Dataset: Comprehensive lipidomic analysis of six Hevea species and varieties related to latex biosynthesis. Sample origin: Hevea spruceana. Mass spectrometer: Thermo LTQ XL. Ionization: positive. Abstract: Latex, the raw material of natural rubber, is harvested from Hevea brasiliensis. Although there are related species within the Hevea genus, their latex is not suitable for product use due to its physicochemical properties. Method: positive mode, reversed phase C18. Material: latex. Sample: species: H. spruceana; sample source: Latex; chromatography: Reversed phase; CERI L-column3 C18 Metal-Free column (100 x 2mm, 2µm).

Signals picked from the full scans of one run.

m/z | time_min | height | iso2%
702.5 | 11.04 | 4.9e3 | -
401.1 | 11.04 | 3.7e3 | -
574.5 | 11.04 | 3.0e3 | -
1146.6 | 11.07 | 2.6e3 | -
675.4 | 11.10 | 2.9e3 | -
579.2 | 11.10 | 2.3e3 | -
221.1 | 11.14 | 4.2e3 | -
519.2 | 11.14 | 2.9e3 | -
574.6 | 11.18 | 3.6e3 | -
209.1 | 11.18 | 2.5e3 | -
453.3 | 11.22 | 6.7e3 | -
341.1 | 11.22 | 5.6e3 | -
356.1 | 11.22 | 2.7e3 | -
762.3 | 11.26 | 2.6e3 | -
519.2 | 11.26 | 2.5e3 | -
621.2 | 11.27 | 2.8e3 | -
223.1 | 11.30 | 7.4e3 | -
1506.7 | 11.37 | 9.1e3 | -
579.2 | 11.37 | 1.9e3 | -
1507.7 | 11.41 | 7.9e3 | -
223.1 | 11.41 | 6.7e3 | -
381.3 | 11.42 | 6.6e3 | -
297.1 | 11.42 | 2.7e3 | -
209.1 | 11.43 | 3.4e3 | -
1031.5 | 11.43 | 2.9e3 | -
519.2 | 11.44 | 3.0e3 | -
299.1 | 11.46 | 7.3e3 | -
371.1 | 11.51 | 5.6e3 | -
265.2 | 11.51 | 4.3e3 | -
415.1 | 11.51 | 4.0e3 | -
523.3 | 11.51 | 3.7e3 | -
445.1 | 11.51 | 2.4e3 | -
341.1 | 11.61 | 6.7e3 | -
767.3 | 11.61 | 3.3e3 | -
716.2 | 11.64 | 3.4e3 | -
309.3 | 11.65 | 8.8e3 | -
225.0 | 11.65 | 3.2e3 | -
1146.6 | 11.65 | 3.1e3 | -
415.0 | 11.70 | 6.9e3 | -
341.1 | 11.70 | 5.6e3 | -
356.0 | 11.70 | 2.4e3 | -
1163.6 | 11.72 | 1.7e3 | -
497.2 | 11.74 | 5.1e3 | -
283.3 | 11.74 | 3.3e3 | -
597.3 | 11.74 | 2.1e3 | -
401.1 | 11.75 | 3.0e3 | -
281.0 | 11.78 | 4.6e3 | -
331.2 | 11.81 | 4.2e3 | -
762.3 | 11.81 | 3.7e3 | -
249.1 | 11.81 | 3.5e3 | -
1260.6 | 11.81 | 2.8e3 | -
429.1 | 11.86 | 6.3e3 | -
299.1 | 11.86 | 6.3e3 | -
369.4 | 11.91 | 3.0e3 | -
745.3 | 11.94 | 3.3e3 | -
203.1 | 11.94 | 1.8e3 | -
297.1 | 11.95 | 2.8e3 | -
283.3 | 11.98 | 3.2e3 | -
213.9 | 11.98 | 1.5e3 | -
281.1 | 12.01 | 4.0e3 | -
639.2 | 12.02 | 3.6e3 | -
401.1 | 12.03 | 2.6e3 | -
554.6 | 12.05 | 4.5e3 | -
356.1 | 12.05 | 2.1e3 | -
309.3 | 12.06 | 8.8e3 | -
349.2 | 12.08 | 2.2e3 | -
429.1 | 12.12 | 5.8e3 | -
309.3 | 12.15 | 7.6e3 | -
368.4 | 12.15 | 2.1e3 | -
203.1 | 12.17 | 2.1e3 | -
697.2 | 12.18 | 7.6e3 | -
209.1 | 12.18 | 2.8e3 | -
1260.6 | 12.18 | 1.7e3 | -
1011.5 | 12.28 | 5.5e3 | -
580.6 | 12.28 | 4.3e3 | -
737.2 | 12.28 | 2.6e3 | -
717.2 | 12.31 | 2.1e3 | -
341.1 | 12.32 | 6.5e3 | -
639.2 | 12.33 | 2.8e3 | -
753.4 | 12.35 | 6.0e3 | -
790.4 | 12.35 | 3.8e3 | -
209.1 | 12.35 | 2.7e3 | -
581.6 | 12.35 | 1.7e3 | -
368.4 | 12.37 | 3.4e3 | -
791.3 | 12.37 | 3.1e3 | -
519.2 | 12.37 | 2.8e3 | -
429.1 | 12.39 | 6.4e3 | -
341.1 | 12.39 | 5.3e3 | -
1006.8 | 12.39 | 3.3e3 | -
745.3 | 12.39 | 3.3e3 | -
415.1 | 12.42 | 4.2e3 | -
309.3 | 12.44 | 3.8e3 | -
372.1 | 12.45 | 3.1e3 | -
485.4 | 12.46 | 4.0e3 | -
249.1 | 12.46 | 3.0e3 | -
349.2 | 12.46 | 1.8e3 | -
687.2 | 12.50 | 3.3e3 | -
1135.5 | 12.51 | 3.5e3 | -
225.0 | 12.52 | 3.2e3 | -
487.3 | 12.52 | 3.0e3 | -
430.1 | 12.52 | 2.6e3 | -
1135.0 | 12.56 | 5.0e3 | -
1181.1 | 12.56 | 2.0e3 | -
415.1 | 12.60 | 4.4e3 | -
297.1 | 12.60 | 2.8e3 | -
755.7 | 12.61 | 5.0e3 | -
341.1 | 12.68 | 6.0e3 | -
737.2 | 12.72 | 4.2e3 | -
457.3 | 12.72 | 2.9e3 | -
497.2 | 12.73 | 5.4e3 | -
762.3 | 12.73 | 3.1e3 | -
585.5 | 12.73 | 2.2e3 | -
1010.5 | 12.76 | 8.2e3 | -
223.1 | 12.76 | 7.7e3 | -
1260.6 | 12.77 | 2.8e3 | -
584.5 | 12.78 | 5.8e3 | -
791.2 | 12.81 | 2.6e3 | -
1259.6 | 12.85 | 5.8e3 | -
310.3 | 12.85 | 4.4e3 | -
349.2 | 12.85 | 3.2e3 | -
311.3 | 12.85 | 3.1e3 | -
519.2 | 12.85 | 2.2e3 | -
534.6 | 12.88 | 3.7e3 | -
716.2 | 12.91 | 7.6e3 | -
221.1 | 12.96 | 3.6e3 | -
341.1 | 13.01 | 6.4e3 | -
283.3 | 13.01 | 3.0e3 | -
519.2 | 13.01 | 3.0e3 | -
504.1 | 13.01 | 2.0e3 | -
355.1 | 13.11 | 9.1e3 | -
762.3 | 13.11 | 2.7e3 | -
865.2 | 13.16 | 4.9e3 | -
698.2 | 13.16 | 4.6e3 | -
331.2 | 13.19 | 3.2e3 | -
281.6 | 13.19 | 1.5e3 | -
693.5 | 13.21 | 5.7e3 | -
716.5 | 13.21 | 5.3e3 | -
359.0 | 13.22 | 7.5e3 | -
299.1 | 13.22 | 6.5e3 | -
483.4 | 13.23 | 3.9e3 | -
532.4 | 13.23 | 3.8e3 | -
565.3 | 13.23 | 3.0e3 | -
790.4 | 13.25 | 3.1e3 | -
560.6 | 13.28 | 4.3e3 | -
744.4 | 13.28 | 4.2e3 | -
246.9 | 13.28 | 1.3e3 | -
1146.6 | 13.31 | 2.9e3 | -
697.2 | 13.32 | 8.4e3 | -
216.0 | 13.36 | 1.2e3 | -
639.2 | 13.40 | 3.3e3 | -
209.1 | 13.47 | 7.6e3 | -
223.1 | 13.47 | 6.5e3 | -
1259.6 | 13.50 | 4.8e3 | -
638.4 | 13.55 | 7.2e3 | -
395.4 | 13.55 | 3.8e3 | -
519.1 | 13.55 | 3.0e3 | -
209.1 | 13.58 | 6.8e3 | -
281.1 | 13.58 | 4.2e3 | -
616.5 | 13.58 | 3.1e3 | -
888.7 | 13.58 | 2.4e3 | -
430.1 | 13.63 | 2.4e3 | -
393.3 | 13.65 | 6.7e3 | -
301.2 | 13.65 | 1.8e3 | -
211.1 | 13.65 | 1.1e3 | -
331.2 | 13.66 | 1.7e3 | -
883.3 | 13.69 | 2.4e3 | -
978.7 | 13.70 | 7.9e3 | -
415.1 | 13.70 | 3.8e3 | -
971.6 | 13.70 | 2.5e3 | -
950.6 | 13.75 | 5.8e3 | -
503.1 | 13.80 | 5.8e3 | -
1259.6 | 13.80 | 5.8e3 | -
219.2 | 13.80 | 3.8e3 | -
677.5 | 13.80 | 3.6e3 | -
371.1 | 13.82 | 9.1e3 | -
698.2 | 13.82 | 4.9e3 | -
203.2 | 13.82 | 2.9e3 | -
221.1 | 13.83 | 4.1e3 | -
716.2 | 13.85 | 8.4e3 | -
297.1 | 13.85 | 3.7e3 | -
700.5 | 13.85 | 2.4e3 | -
341.1 | 13.86 | 5.8e3 | -
807.2 | 13.86 | 2.5e3 | -
562.6 | 13.87 | 2.7e3 | -
547.5 | 13.89 | 3.9e3 | -
687.2 | 13.89 | 3.3e3 | -
313.3 | 13.89 | 2.7e3 | -
792.2 | 13.89 | 2.5e3 | -
1020.8 | 13.90 | 3.2e3 | -
487.3 | 13.90 | 3.2e3 | -
597.4 | 13.93 | 3.0e3 | -
902.7 | 13.93 | 2.3e3 | -
356.0 | 14.00 | 3.1e3 | -
467.3 | 14.07 | 2.6e3 | -
858.7 | 14.07 | 2.6e3 | -
225.0 | 14.07 | 2.4e3 | -
616.5 | 14.10 | 3.8e3 | -
1002.7 | 14.10 | 3.6e3 | -
341.1 | 14.11 | 5.4e3 | -
519.2 | 14.11 | 4.0e3 | -
